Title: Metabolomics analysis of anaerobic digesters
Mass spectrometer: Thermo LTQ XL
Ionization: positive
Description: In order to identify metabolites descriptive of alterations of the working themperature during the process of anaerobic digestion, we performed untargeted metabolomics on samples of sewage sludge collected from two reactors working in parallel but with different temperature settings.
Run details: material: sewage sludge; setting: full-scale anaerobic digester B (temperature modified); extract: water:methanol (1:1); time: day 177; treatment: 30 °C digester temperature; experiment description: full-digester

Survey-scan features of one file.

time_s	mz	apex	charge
1095	241.528	8.5e3	-
1095	255.989	8.0e3	-
1095	524.304	7.6e3	-
1097	98.975	2.3e4	-
1097	112.896	2.0e4	-
1097	158.987	9.0e3	-
1097	306.264	7.9e3	-
1098	114.091	2.3e4	-
1098	158.985	1.2e4	-
1098	114.892	8.9e3	-
1098	141.005	8.7e3	-
1098	81.987	4.5e4	-
1098	164.118	2.6e4	-
1098	98.975	1.8e4	-
1098	193.143	9.5e3	-
1098	164.140	9.1e3	-
1099	165.109	2.5e5	-
1099	455.347	1.6e4	-
1099	151.096	1.6e4	-
1099	164.120	1.5e4	-
1099	104.992	1.2e4	-
1099	109.076	9.0e3	-
1101	330.336	7.9e3	-
1102	77.071	2.0e4	-
1102	200.042	9.2e3	-
1102	124.087	9.0e3	-
1103	164.113	5.7e4	-
1103	199.001	1.6e4	-
1103	237.978	1.5e4	-
1103	167.110	1.3e4	-
1103	66.149	8.8e3	-
1104	206.992	2.0e4	-
1105	200.019	1.6e4	-
1106	287.116	1.1e5	-
1106	326.067	1.7e4	-
1106	268.102	1.4e4	-
1106	225.002	8.8e3	-
1106	172.152	8.3e3	-
1106	155.154	1.0e4	-
1108	200.028	8.9e3	-
1109	114.091	1.7e4	-
1109	164.079	1.6e4	-
1109	184.045	9.4e3	-
1109	59.062	7.9e3	-
1110	165.109	2.4e5	-
1110	158.996	1.5e5	-
1110	124.094	2.3e4	-
1110	164.120	1.4e4	-
1111	80.993	1.6e4	-
1111	168.122	9.3e3	-
1111	415.324	7.7e3	-
1112	146.094	2.0e4	-
1112	158.985	1.1e4	-
1112	195.122	8.1e3	-
1113	101.071	4.3e4	-
1113	164.140	1.6e4	-
1113	104.107	1.5e4	-
1113	241.528	1.3e4	-
1113	220.021	8.7e3	-
1114	256.952	1.1e4	-
1114	289.113	9.7e3	-
1115	325.068	1.0e4	-
1115	358.367	1.0e4	-
1115	225.002	9.2e3	-
1115	112.895	2.4e4	-
1115	60.057	1.3e4	-
1115	65.019	9.9e3	-
1116	120.966	3.5e4	-
1116	118.086	2.8e4	-
1116	288.117	1.5e4	-
1116	330.336	1.1e4	-
1117	146.093	1.9e4	-
1117	480.279	1.0e4	-
1117	100.112	7.9e3	-
1117	194.612	7.7e3	-
1118	112.896	1.0e4	-
1119	64.015	3.6e5	-
1119	171.149	6.5e4	-
1120	546.397	7.7e3	-
1121	104.992	1.1e4	-
1121	168.122	7.6e3	-
1122	139.990	9.1e3	-
1123	164.107	8.2e4	-
1123	286.108	1.9e4	-
1123	213.934	1.1e4	-
1123	64.016	7.5e3	-
1123	140.001	2.6e5	1
1123	118.086	2.0e4	-
1123	109.075	9.1e3	-
1123	163.132	7.6e3	-
1124	164.106	5.7e4	-
1124	268.097	2.3e4	-
1124	286.106	1.6e4	-
1124	181.979	1.2e4	-
1125	64.015	3.7e5	-
1125	124.095	2.2e4	-
1125	166.116	8.4e3	-
1126	286.119	3.0e4	-
1127	158.985	1.2e4	-
1127	202.019	8.3e3	-
1128	140.001	3.0e5	-
1128	77.071	2.3e4	-
1129	164.106	4.5e4	-
1129	164.079	1.3e4	-
1130	326.065	1.9e4	-
1130	139.991	1.2e4	-
1131	325.073	2.4e4	-
1131	286.107	1.7e4	-
1131	200.020	1.4e4	-
1131	420.280	1.3e4	-
1131	117.113	1.0e4	-
1131	164.140	8.9e3	-
1131	168.122	8.8e3	-
1132	60.045	1.1e4	-
1132	101.071	5.7e4	-
1132	164.116	2.8e4	-
1132	83.060	1.3e4	-
1133	181.028	2.9e5	-
1133	165.109	2.4e5	-
1134	193.142	1.1e4	-
1134	372.347	8.3e3	-
1134	81.520	7.8e3	-
1135	326.066	1.5e4	-
1135	141.005	1.4e4	-
1136	222.005	1.4e4	-
1136	131.162	1.2e4	-
1136	104.107	8.3e3	-
1137	286.107	1.7e4	-
1137	98.975	1.6e4	-
1137	277.104	9.2e3	-
1138	104.992	1.0e4	-
1139	241.528	1.0e4	-
1139	184.045	9.2e3	-
1140	96.921	1.1e4	-
1140	459.349	8.7e3	-
1141	140.001	2.8e5	-
1141	112.895	2.1e4	-
1143	158.985	1.2e4	-
1143	546.399	1.1e4	-
1143	155.154	1.0e4	-
1143	277.478	8.8e3	-
1144	81.987	3.6e4	-
1144	60.057	8.3e3	-
1145	289.113	9.4e3	-
1145	398.002	9.4e3	-
1145	60.045	7.8e3	-
1145	415.324	7.7e3	-
1146	268.103	1.7e4	-
1146	114.091	1.4e4	-
1146	146.099	1.3e4	-
1146	139.992	1.1e4	-
1146	298.994	8.9e3	-
1147	104.992	1.2e4	-
1147	286.122	1.2e4	-
1147	306.264	1.1e4	-
1147	330.336	8.2e3	-
1148	60.063	3.5e4	-
1148	59.047	8.7e3	-
1149	140.001	3.1e5	1
1149	165.109	2.5e5	-
1149	305.087	7.6e3	-
1149	193.143	8.6e3	-
1149	464.306	7.8e3	-
1150	139.990	8.5e3	-
1151	243.287	1.4e4	-
1151	391.284	1.1e4	-
1152	112.895	2.3e4	-
1152	81.044	8.7e3	-
1153	77.071	1.4e4	-
1154	88.075	8.7e4	-
1154	325.073	2.4e4	-
1154	98.975	1.4e4	-
1155	164.119	1.6e4	-
1155	166.116	9.3e3	-
1157	213.934	1.2e4	-
1158	81.987	3.5e4	-
1158	268.098	1.5e4	-
1158	326.066	1.7e4	-
1158	61.047	8.7e3	-
1159	124.094	2.1e4	-
1160	165.109	2.4e5	-
1160	59.066	8.3e3	-
1161	64.015	3.5e5	-
1162	59.061	2.2e4	-
1162	114.091	1.5e4	-
1162	158.153	9.7e3	-
1163	326.069	1.5e4	-
1164	286.119	3.1e4	-
1164	523.302	2.4e4	-
1164	200.026	1.8e4	-
1164	87.091	1.2e4	-
1164	223.005	1.1e4	-
1164	358.367	1.0e4	-
1164	207.159	1.0e4	-
1164	398.002	9.3e3	-
1164	411.321	8.5e3	-
1164	449.217	8.5e3	-
1165	118.086	2.6e4	-
1165	146.094	2.1e4	-
1165	200.019	9.7e3	-
